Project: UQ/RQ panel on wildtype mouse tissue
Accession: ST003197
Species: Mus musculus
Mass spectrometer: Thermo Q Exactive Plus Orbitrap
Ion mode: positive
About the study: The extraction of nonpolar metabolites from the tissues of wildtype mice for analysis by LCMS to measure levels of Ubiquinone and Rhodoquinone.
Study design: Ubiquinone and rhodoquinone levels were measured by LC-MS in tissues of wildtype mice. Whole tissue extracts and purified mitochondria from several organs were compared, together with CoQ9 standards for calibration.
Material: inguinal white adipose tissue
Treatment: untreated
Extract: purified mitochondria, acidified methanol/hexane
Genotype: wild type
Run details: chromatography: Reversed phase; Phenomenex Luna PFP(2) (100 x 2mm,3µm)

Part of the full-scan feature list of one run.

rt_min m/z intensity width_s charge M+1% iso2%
4.31 896.720 6.4e4 15 - - -
4.31 643.528 6.1e4 20 - - -
4.31 624.549 5.9e4 8 1 40 -
4.31 694.600 5.7e4 4 - - -
4.31 601.475 5.4e4 5 - - -
4.31 909.690 5.4e4 9 1 84 -
4.31 692.033 4.9e4 10 - - -
4.31 704.529 4.9e4 3 - - -
4.31 615.483 4.9e4 23 - - -
4.31 824.659 4.7e4 10 - - -
4.31 868.690 4.7e4 7 - - -
4.31 618.482 4.5e4 4 - - -
4.31 622.548 4.4e4 9 - - -
4.31 788.611 4.4e4 9 - - -
4.31 696.592 4.4e4 8 - - -
4.31 829.627 4.0e4 5 - - -
4.31 729.557 4.0e4 11 - - -
4.31 938.716 4.0e4 5 - - -
4.31 744.591 3.9e4 6 - - -
4.31 782.651 3.8e4 7 - - -
4.31 796.657 3.8e4 4 - - -
4.31 908.690 3.7e4 9 - - -
4.31 819.600 3.5e4 7 - - -
4.31 705.504 3.4e4 9 - - -
4.31 956.732 3.4e4 6 1 66 69
4.31 745.588 3.4e4 18 - - -
4.31 937.724 3.2e4 10 - - -
4.31 857.670 3.2e4 7 - - -
4.31 660.526 2.9e4 4 - - -
4.31 984.761 2.8e4 4 - - -
4.31 876.643 2.8e4 7 - - -
4.31 916.684 2.7e4 5 - - -
4.31 924.770 2.6e4 7 - - -
4.31 874.637 2.4e4 22 1 77 -
4.31 621.536 2.4e4 7 - - -
4.31 605.406 2.3e4 6 - - -
4.31 787.470 2.3e4 2 - - -
4.31 848.641 2.2e4 20 - - -
4.31 980.732 2.2e4 7 - - -
4.31 834.603 2.1e4 4 - - -
4.31 906.718 2.1e4 5 - - -
4.31 753.633 1.6e4 5 - - -
4.32 645.506 4.4e4 23 - - -
4.32 704.523 4.4e4 16 - - -
4.32 670.531 3.9e4 10 - - -
4.32 943.726 2.9e4 6 1 77 -
4.32 755.560 2.9e4 13 - - -
4.32 655.493 2.4e4 11 - - -
4.32 946.722 2.3e4 9 - - -
4.32 989.713 2.1e4 4 - - -
4.32 751.061 2.1e4 12 1 70 -
4.32 982.743 1.5e4 5 - - -
4.33 733.404 5.4e4 4 - - -
4.33 663.014 4.6e4 11 - - -
4.33 757.603 4.2e4 7 - - -
4.33 869.714 4.1e4 9 - - -
4.33 883.679 3.6e4 7 - - -
4.33 817.474 3.5e4 9 - - -
4.33 940.740 3.2e4 10 - - -
4.33 733.556 3.2e4 18 - - -
4.33 891.692 3.0e4 16 - - -
4.33 941.725 2.9e4 11 - - -
4.33 649.542 2.6e4 6 - - -
4.33 915.701 2.6e4 7 - - -
4.33 969.712 2.3e4 4 - - -
4.33 804.615 2.3e4 3 - - -
4.34 642.372 6.3e4 75 - - -
4.34 612.370 6.0e4 2 - - -
4.34 773.448 5.7e4 22 - - -
4.34 642.213 5.1e4 4 - - -
4.34 686.392 4.4e4 10 - - -
4.34 643.213 3.5e4 4 - - -
4.34 629.515 3.4e4 6 - - -
4.34 813.625 3.2e4 10 - - -
4.34 762.564 2.8e4 2 - - -
4.34 791.543 2.8e4 8 - - -
4.34 937.733 2.7e4 6 - - -
4.34 939.739 2.7e4 7 - - -
4.34 737.487 2.6e4 6 - - -
4.34 631.478 2.6e4 7 - - -
4.34 796.537 2.3e4 2 1 58 -
4.34 970.748 2.2e4 4 - - -
4.34 856.660 2.1e4 2 - - -
4.34 630.620 1.9e4 5 - - -
4.34 780.082 1.6e4 15 - - -
4.34 722.037 1.6e4 16 1 68 -
4.36 612.610 7.4e4 23 - - -
4.36 634.450 6.8e4 24 - - -
4.36 607.385 6.0e4 4 1 31 -
4.36 909.715 5.3e4 3 - - -
4.36 869.702 4.1e4 12 - - -
4.36 602.435 3.9e4 4 - - -
4.36 730.415 3.5e4 7 1 35 -
4.36 677.445 3.5e4 5 - - -
4.36 723.504 3.4e4 5 - - -
4.36 811.553 2.7e4 4 - - -
4.36 667.606 2.6e4 5 - - -
4.36 964.741 2.5e4 4 - - -
4.36 644.209 2.5e4 4 - - -
4.36 718.544 2.4e4 10 - - -
4.36 887.663 2.4e4 11 - - -
4.36 967.721 2.4e4 10 - - -
4.36 973.711 1.8e4 7 - - -
4.36 632.637 1.6e4 21 - - -
4.36 979.705 1.5e4 10 - - -
4.37 825.653 2.4e4 6 - - -
4.37 606.534 2.1e4 9 - - -
4.37 932.679 1.6e4 2 - - -
4.37 607.547 1.5e4 7 - - -
4.38 905.627 2.7e4 3 - - -
4.39 684.546 5.3e4 3 - - -
4.39 636.564 4.2e4 9 - - -
4.39 676.528 3.0e4 7 - - -
4.39 733.419 2.9e4 4 1 40 -
4.39 738.641 2.9e4 4 - - -
4.39 853.697 2.2e4 7 1 82 -
4.39 846.604 2.0e4 8 - - -
4.40 810.669 3.7e4 8 - - -
4.40 761.592 1.9e4 4 - - -
4.40 767.647 1.7e4 4 - - -
4.40 961.725 1.4e4 6 - - -
4.41 866.154 2.2e4 8 - - -
4.41 797.654 1.7e4 8 - - -
4.42 894.176 4.9e4 7 1 28 -
4.42 815.617 4.6e4 3 - - -
4.42 773.435 4.5e4 7 - - -
4.42 788.598 4.4e4 6 1 66 71
4.42 628.413 3.4e4 2 - - -
4.42 907.681 2.7e4 15 - - -
4.42 828.630 2.5e4 4 - - -
4.42 916.680 2.4e4 7 - - -
4.42 695.607 2.3e4 2 - - -
4.42 626.569 2.2e4 4 - - -
4.42 769.618 2.2e4 3 - - -
4.42 631.311 2.2e4 4 - - -
4.42 736.512 2.0e4 6 - - -
4.42 621.550 1.9e4 7 - - -
4.42 711.563 1.7e4 7 - - -
4.43 709.506 7.5e4 26 - - -
4.43 894.697 7.0e4 7 - - -
4.43 922.712 5.6e4 4 1 70 -
4.43 739.476 4.5e4 5 - - -
4.43 652.566 4.1e4 4 - - -
4.43 731.593 3.3e4 4 - - -
4.43 923.195 3.2e4 6 - - -
4.43 696.598 2.9e4 4 - - -
4.43 801.625 2.8e4 5 - - -
4.43 793.543 2.8e4 8 - - -
4.43 743.588 2.8e4 6 - - -
4.43 620.543 2.8e4 9 - - -
4.43 850.694 2.7e4 4 - - -
4.43 617.496 2.5e4 7 - - -
4.43 804.631 2.0e4 5 - - -
4.43 930.685 1.8e4 12 - - -
4.43 632.403 1.5e4 4 - - -
4.44 852.692 3.6e4 7 - - -
4.44 766.663 3.3e4 4 - - -
4.44 936.725 3.2e4 6 - - -
4.44 968.763 2.5e4 6 - - -
4.44 952.748 2.4e4 9 - - -
4.44 714.568 2.3e4 6 - - -
4.44 776.583 2.3e4 4 - - -
4.44 928.730 2.2e4 5 - - -
4.44 983.739 1.9e4 9 - - -
4.44 949.661 1.8e4 2 - - -
4.44 957.719 1.6e4 5 - - -
4.44 854.571 1.6e4 7 - - -
4.44 762.653 1.4e4 5 - - -
4.45 613.438 5.4e4 3 - - -
4.45 965.725 3.6e4 4 - - -
4.45 882.730 3.0e4 6 - - -
4.45 810.539 3.0e4 4 - - -
4.45 629.540 3.0e4 4 - - -
4.45 961.743 2.7e4 4 - - -
4.45 908.721 2.7e4 5 - - -
4.45 669.414 2.6e4 14 - - -
4.45 839.693 2.4e4 7 - - -
4.45 971.733 2.2e4 12 - - -
4.45 693.451 2.2e4 7 - - -
4.45 602.451 2.1e4 5 - - -
4.45 734.617 2.1e4 6 - - -
4.45 976.750 1.9e4 6 - - -
4.45 952.215 1.7e4 4 - - -
4.45 947.723 1.6e4 9 - - -
4.45 677.031 1.4e4 6 - - -
4.46 752.506 7.2e4 6 1 55 -
4.46 725.464 6.1e4 2 - - -
4.46 770.609 4.3e4 3 - - -
4.46 736.633 3.7e4 7 - - -
4.46 780.675 3.5e4 4 - - -
4.46 699.560 2.9e4 4 - - -
4.46 940.761 2.7e4 4 - - -
4.46 931.686 2.5e4 17 - - -
4.46 607.563 2.3e4 4 - - -
4.46 605.402 1.5e4 6 - - -
4.47 645.503 4.3e4 4 - - -
4.47 730.417 4.1e4 14 - - -
4.47 654.530 2.9e4 4 - - -
4.47 704.603 2.8e4 6 - - -
4.47 939.719 2.7e4 4 - - -
